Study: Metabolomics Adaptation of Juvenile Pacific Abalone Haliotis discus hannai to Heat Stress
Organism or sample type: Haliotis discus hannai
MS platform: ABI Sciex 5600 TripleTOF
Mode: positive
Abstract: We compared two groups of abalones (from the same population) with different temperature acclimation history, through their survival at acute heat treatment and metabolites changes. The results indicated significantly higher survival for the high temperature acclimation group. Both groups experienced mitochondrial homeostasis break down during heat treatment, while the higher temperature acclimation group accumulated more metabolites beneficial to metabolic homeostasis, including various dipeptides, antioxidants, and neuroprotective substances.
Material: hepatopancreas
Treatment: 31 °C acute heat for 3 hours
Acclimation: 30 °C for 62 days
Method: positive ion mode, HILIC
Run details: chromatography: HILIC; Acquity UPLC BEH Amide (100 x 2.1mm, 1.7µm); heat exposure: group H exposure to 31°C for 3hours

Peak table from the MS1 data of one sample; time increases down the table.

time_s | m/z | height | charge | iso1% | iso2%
221 | 252.022 | 4.7e3 | - | - | -
221 | 344.162 | 3.6e3 | - | - | -
221 | 866.458 | 3.1e3 | 1 | 50 | 29
221 | 666.355 | 2.7e3 | 1 | 45 | -
221 | 412.206 | 2.0e3 | - | - | -
221 | 317.063 | 1.8e3 | - | - | -
222 | 275.123 | 1.4e4 | - | - | -
222 | 199.110 | 1.0e4 | - | - | -
222 | 498.090 | 9.7e3 | - | - | -
222 | 162.075 | 7.6e3 | - | - | -
222 | 673.117 | 7.0e3 | - | - | -
222 | 822.340 | 6.5e3 | - | - | -
222 | 212.104 | 6.3e3 | - | - | -
222 | 345.047 | 6.3e3 | - | - | -
222 | 826.164 | 5.5e3 | - | - | -
222 | 72.080 | 5.5e3 | - | - | -
222 | 119.072 | 4.8e3 | - | - | -
222 | 117.056 | 3.2e3 | - | - | -
222 | 153.587 | 2.4e3 | - | - | -
222 | 748.288 | 2.1e3 | 1 | 60 | -
222 | 349.042 | 2.0e3 | - | - | -
222 | 380.220 | 2.0e3 | - | - | -
222 | 422.134 | 2.0e3 | - | - | -
222 | 386.194 | 1.2e4 | - | - | -
222 | 504.104 | 1.1e4 | - | - | -
222 | 444.114 | 8.9e3 | - | - | -
222 | 818.322 | 8.4e3 | - | - | -
222 | 324.190 | 7.9e3 | 1 | 16 | -
222 | 434.161 | 6.4e3 | 1 | 25 | -
222 | 848.449 | 5.8e3 | 1 | 39 | -
222 | 157.041 | 5.5e3 | - | - | -
222 | 679.132 | 4.3e3 | - | - | -
222 | 555.408 | 4.2e3 | - | - | -
222 | 520.081 | 3.7e3 | - | - | -
222 | 391.037 | 3.6e3 | - | - | -
222 | 141.008 | 2.9e3 | - | - | -
222 | 194.006 | 2.5e3 | - | - | -
222 | 491.297 | 2.2e3 | - | - | -
222 | 587.206 | 1.9e3 | - | - | -
222 | 625.331 | 1.8e3 | - | - | -
222 | 458.333 | 1.8e3 | - | - | -
223 | 601.271 | 1.5e4 | 1 | 31 | -
223 | 112.085 | 1.0e4 | - | - | -
223 | 641.266 | 9.5e3 | 1 | 37 | -
223 | 180.149 | 2.1e3 | - | - | -
223 | 524.299 | 1.8e3 | - | - | -
224 | 95.059 | 1.8e3 | - | - | -
224 | 294.158 | 8.8e3 | 1 | 15 | 8
224 | 190.049 | 3.4e3 | - | - | -
225 | 236.138 | 4.7e3 | - | - | -
225 | 278.141 | 4.0e3 | - | - | -
225 | 314.243 | 1.9e3 | - | - | -
226 | 370.182 | 5.2e3 | - | - | -
226 | 293.221 | 2.8e3 | - | - | -
226 | 212.127 | 2.2e3 | - | - | -
226 | 280.687 | 1.9e3 | - | - | -
227 | 487.177 | 1.9e4 | 1 | 21 | -
227 | 266.075 | 1.6e4 | - | - | -
227 | 286.187 | 9.5e3 | - | - | -
227 | 282.049 | 5.7e3 | - | - | -
227 | 509.157 | 5.2e3 | - | - | -
227 | 102.054 | 3.6e3 | - | - | -
227 | 182.078 | 1.8e3 | - | - | -
227 | 573.358 | 1.3e4 | 1 | 29 | -
227 | 74.096 | 1.2e4 | 1 | 5 | -
227 | 229.154 | 1.1e4 | - | - | -
227 | 346.178 | 7.2e3 | - | - | -
227 | 98.070 | 3.2e3 | - | - | -
227 | 532.249 | 2.4e3 | 1 | 30 | -
227 | 653.344 | 1.7e3 | - | - | -
228 | 638.327 | 8.8e3 | 1 | 31 | -
228 | 643.281 | 6.2e3 | 1 | 36 | -
228 | 361.272 | 5.3e3 | - | - | -
228 | 659.250 | 4.1e3 | - | - | -
228 | 472.322 | 3.5e3 | 1 | 26 | -
228 | 232.019 | 2.6e3 | - | - | -
228 | 415.167 | 2.3e3 | - | - | -
228 | 188.091 | 2.0e3 | - | - | -
228 | 270.132 | 1.9e3 | - | - | -
228 | 357.237 | 1.7e3 | - | - | -
229 | 583.322 | 1.2e4 | - | - | -
229 | 300.180 | 1.2e4 | - | - | -
229 | 330.246 | 2.9e3 | - | - | -
229 | 610.369 | 2.5e3 | - | - | -
229 | 332.180 | 2.3e3 | - | - | -
230 | 619.285 | 1.8e4 | - | - | -
230 | 442.325 | 2.4e3 | - | - | -
230 | 541.393 | 2.0e3 | - | - | -
230 | 599.318 | 1.6e4 | 1 | 32 | -
230 | 581.305 | 1.3e4 | 1 | 31 | -
230 | 320.174 | 5.2e3 | - | - | -
230 | 350.753 | 3.8e3 | 2 | 43 | -
230 | 331.269 | 3.7e3 | - | - | -
230 | 343.221 | 3.3e3 | - | - | -
230 | 267.119 | 2.9e3 | - | - | -
230 | 126.065 | 2.9e3 | - | - | -
230 | 339.288 | 1.7e3 | - | - | -
231 | 372.267 | 5.8e3 | - | - | -
231 | 209.163 | 3.5e3 | 1 | 18 | -
231 | 373.255 | 3.3e3 | - | - | -
